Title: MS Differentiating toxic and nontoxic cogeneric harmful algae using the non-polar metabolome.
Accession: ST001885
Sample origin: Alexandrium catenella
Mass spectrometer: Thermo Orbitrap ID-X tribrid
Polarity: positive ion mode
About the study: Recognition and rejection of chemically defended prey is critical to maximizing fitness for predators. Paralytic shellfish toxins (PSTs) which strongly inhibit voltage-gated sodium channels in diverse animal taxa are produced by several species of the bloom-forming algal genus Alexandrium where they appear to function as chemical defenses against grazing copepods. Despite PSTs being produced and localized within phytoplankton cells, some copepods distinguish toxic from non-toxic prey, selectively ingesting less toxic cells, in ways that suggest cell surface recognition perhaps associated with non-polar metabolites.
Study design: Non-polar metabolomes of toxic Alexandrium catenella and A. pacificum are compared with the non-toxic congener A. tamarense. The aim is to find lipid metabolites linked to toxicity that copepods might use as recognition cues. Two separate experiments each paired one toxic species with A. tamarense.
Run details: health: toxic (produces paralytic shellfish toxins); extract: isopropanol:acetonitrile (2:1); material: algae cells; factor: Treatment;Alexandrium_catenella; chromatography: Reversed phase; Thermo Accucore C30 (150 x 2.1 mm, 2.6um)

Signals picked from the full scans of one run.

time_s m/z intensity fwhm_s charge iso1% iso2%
313 1162.885 3.7e5 4 1 83 37
313 926.707 9.7e5 5 1 54 -
313 639.659 6.5e5 2 1 29 -
314 624.640 1.9e6 5 1 42 10
314 1134.854 5.4e5 6 1 73 33
314 582.593 1.0e6 6 1 47 -
314 1068.669 6.4e5 4 1 57 -
315 638.656 1.7e6 4 1 44 11
315 1519.155 1.2e6 4 1 111 53
315 1080.786 6.0e5 5 1 102 -
315 1812.356 5.2e5 3 1 103 49
315 1094.802 4.5e5 4 1 67 -
315 537.535 3.1e6 5 1 43 9
315 591.498 2.1e6 6 1 55 9
315 794.591 1.8e6 6 1 39 11
315 1010.708 1.2e6 4 1 69 22
315 1039.742 5.6e5 5 1 24 -
315 681.468 4.6e5 6 1 38 -
315 1038.739 4.6e5 5 - - -
315 1057.811 4.3e5 5 1 54 -
315 173.448 4.0e5 6 - - -
316 573.488 1.7e6 5 1 47 -
316 864.635 7.4e5 8 1 69 -
316 313.274 5.3e5 4 - - -
316 977.600 4.7e5 5 1 77 -
317 1203.971 4.0e6 4 1 78 36
317 636.556 1.3e6 6 1 37 -
317 629.454 6.0e5 5 1 40 -
317 720.590 2.2e6 6 1 45 14
317 799.604 1.8e6 4 1 54 -
317 1056.807 6.2e5 6 - - -
317 522.597 5.2e5 5 1 43 -
317 1196.764 4.5e5 4 1 56 31
318 1837.194 5.5e5 4 1 171 -
318 1500.029 5.1e5 4 1 107 74
318 933.519 4.7e5 4 1 63 22
318 335.258 4.4e5 6 - - -
318 173.449 4.2e5 5 - - -
318 1815.211 2.1e6 4 1 111 94
319 908.530 4.2e6 5 - - -
319 912.538 3.3e6 4 1 28 9
319 1522.011 1.9e6 4 1 105 70
319 1088.833 1.7e6 5 1 74 36
319 532.439 1.6e6 4 1 34 -
319 515.413 8.1e5 4 - - -
319 894.528 5.5e5 4 1 20 -
319 1545.087 4.4e5 4 1 116 94
319 1143.826 4.2e5 3 - - -
319 982.627 3.7e5 6 1 85 -
319 931.519 4.0e6 4 1 71 20
319 1010.658 3.2e6 5 1 83 26
319 1818.067 1.6e6 3 1 131 100
319 954.595 1.1e6 4 1 69 22
319 537.395 5.4e5 4 1 44 -
319 602.518 4.1e5 5 1 37 -
319 1229.987 3.8e5 4 1 92 -
320 560.471 1.3e6 4 1 39 -
320 1548.026 5.4e5 3 1 97 68
320 639.496 7.6e5 5 - - -
321 1114.849 4.7e5 8 1 69 30
322 922.713 4.0e6 5 1 58 16
322 929.648 4.8e5 3 1 70 -
322 1572.027 4.4e5 4 1 141 74
323 970.566 6.4e5 5 1 73 25
323 1376.882 4.9e5 5 1 116 63
323 564.535 4.7e5 4 1 35 -
323 760.588 4.7e5 4 1 54 -
323 714.521 1.1e6 4 1 51 14
323 526.519 1.0e6 4 1 32 -
323 952.724 7.5e5 5 1 60 18
323 685.552 5.5e5 3 - - -
323 748.594 5.4e5 6 1 46 -
323 731.484 5.4e5 4 1 40 -
323 882.682 4.0e5 5 1 50 -
324 924.693 9.0e5 6 1 64 -
324 679.470 7.1e5 6 1 42 -
324 848.640 5.3e5 9 - - -
324 1028.658 5.0e5 2 - - -
324 994.771 4.5e5 5 1 73 36
324 1304.003 3.4e6 4 1 96 47
324 623.503 1.4e6 5 1 43 11
324 1588.021 5.5e5 4 1 149 -
324 1612.100 4.3e5 4 1 55 -
325 641.514 2.8e6 6 1 43 12
325 313.274 2.2e6 5 1 24 -
325 756.635 7.1e5 5 1 63 -
325 1299.047 5.2e5 3 1 114 48
325 924.525 4.0e6 5 - - -
325 907.522 3.9e6 6 - - -
325 1026.653 2.9e6 5 1 67 20
325 947.514 1.5e6 6 1 69 21
325 1850.057 1.3e6 4 1 141 -
325 1566.039 1.2e6 4 1 134 71
325 970.590 6.4e5 4 1 62 -
325 881.543 4.5e5 4 - - -
326 928.533 4.1e6 5 1 35 8
326 800.625 2.8e6 6 1 51 19
326 632.525 8.0e5 6 1 35 -
326 173.448 4.7e5 4 - - -
326 1654.147 3.9e5 4 - - -
326 311.237 4.1e5 7 - - -
327 779.565 2.6e6 6 1 47 13
327 868.535 1.3e6 4 1 64 -
327 848.640 5.5e5 5 1 56 -
328 667.530 2.8e6 5 1 50 12
328 1330.018 2.4e6 4 1 98 51
328 339.289 2.1e6 6 1 29 -
328 649.519 1.4e6 4 1 37 12
328 1592.055 1.2e6 4 1 104 70
328 846.624 1.0e6 7 1 54 -
328 923.554 9.9e5 4 1 69 -
328 939.548 6.0e5 7 1 83 28
328 992.698 4.6e5 10 1 66 32
328 1325.063 4.6e5 4 1 96 51
328 1614.037 4.4e5 4 1 103 88
328 936.692 4.1e5 4 1 65 -
328 904.631 8.0e5 3 1 49 -
328 948.671 7.8e5 6 1 42 -
328 385.274 6.1e5 8 - - -
328 874.656 4.6e5 8 1 48 -
328 916.703 4.2e5 5 1 54 -
328 1070.823 4.1e5 6 1 83 -
329 1356.034 2.7e6 4 1 91 49
329 452.483 2.0e6 6 1 30 7
329 711.567 7.7e5 6 1 51 -
329 923.517 7.4e5 6 - - -
329 1351.079 6.8e5 3 1 77 40
329 918.682 8.9e5 6 1 59 27
329 754.635 4.6e5 4 1 57 -
329 768.650 4.2e5 4 1 41 -
329 173.449 3.9e5 2 - - -
330 705.486 1.0e6 6 1 47 -
330 1012.724 8.4e5 5 1 86 19
330 757.499 6.1e5 6 1 47 -
330 946.713 4.0e5 6 1 82 -
330 838.635 8.7e5 4 1 61 -
330 889.511 5.5e5 4 1 77 -
330 1096.817 5.4e5 6 1 90 39
331 1082.802 8.5e5 6 1 65 26
331 815.559 7.1e5 5 1 52 22
331 1040.755 5.1e5 4 1 66 -
331 638.514 2.1e6 4 1 49 12
331 615.438 2.0e6 5 1 37 10
331 910.677 1.2e6 5 1 56 17
331 1281.961 5.3e5 4 1 82 43
332 980.755 1.4e6 5 1 79 23
333 994.771 1.1e6 4 1 71 20
333 938.708 7.7e5 6 1 72 20
333 416.373 5.5e5 42 - - -
333 478.498 5.3e5 5 1 27 -
333 915.632 4.1e5 5 1 51 20
336 436.342 1.6e6 45 1 32 -
337 563.465 1.2e6 5 1 40 9
337 1103.940 6.2e5 3 1 77 34
338 558.509 3.7e5 6 1 47 -
338 1129.956 1.6e6 4 1 71 35
338 527.570 5.8e5 3 1 24 -
339 808.608 4.5e5 6 1 44 -
339 824.661 4.1e5 4 1 61 -
339 852.692 3.7e5 4 1 50 -
340 930.680 6.7e5 4 1 69 25
340 1048.000 1.2e6 4 1 78 27
340 657.468 8.7e5 6 1 36 14
340 285.242 4.6e5 5 - - -
340 1326.866 4.4e5 3 1 57 38
341 549.488 2.3e6 5 1 32 8
341 526.567 1.8e6 7 1 32 -
341 1151.016 1.2e6 4 1 85 36
341 871.786 9.2e5 6 1 76 25
341 1069.982 9.0e5 5 1 90 27
341 612.556 6.4e5 5 1 47 -
341 605.454 5.7e5 4 1 33 -
341 1018.713 5.0e5 11 - - -
341 339.289 4.2e5 5 - - -
341 962.011 1.7e6 5 1 67 26
341 1134.854 1.1e6 4 1 67 28
341 503.491 8.7e5 7 - - -
341 800.604 4.1e5 7 1 44 -
341 1070.823 4.0e5 5 1 76 -
342 1042.792 1.3e6 4 1 76 27
342 554.598 5.5e5 7 1 43 -
342 738.603 5.2e5 5 1 55 -
342 925.569 3.8e5 4 1 87 37
343 507.525 3.2e6 4 1 32 6
343 1064.707 2.2e6 4 1 68 20
343 715.527 1.1e6 5 1 51 11
343 1139.810 6.2e5 4 1 66 -
343 1114.849 6.1e5 4 1 59 28
343 1162.885 4.8e5 4 1 77 36
343 525.547 4.5e5 7 1 40 -
343 594.630 1.6e6 4 1 46 -
343 608.645 9.2e5 4 1 43 -
343 988.724 6.3e5 5 1 85 33
343 1417.123 4.1e5 3 1 82 37
343 665.533 3.7e5 4 1 44 -
344 660.556 2.1e6 5 1 41 9
344 1058.802 7.5e5 4 1 69 40
344 665.512 5.5e5 4 1 38 -
344 1072.818 4.6e5 3 1 65 47
344 1016.755 4.2e5 6 1 70 -
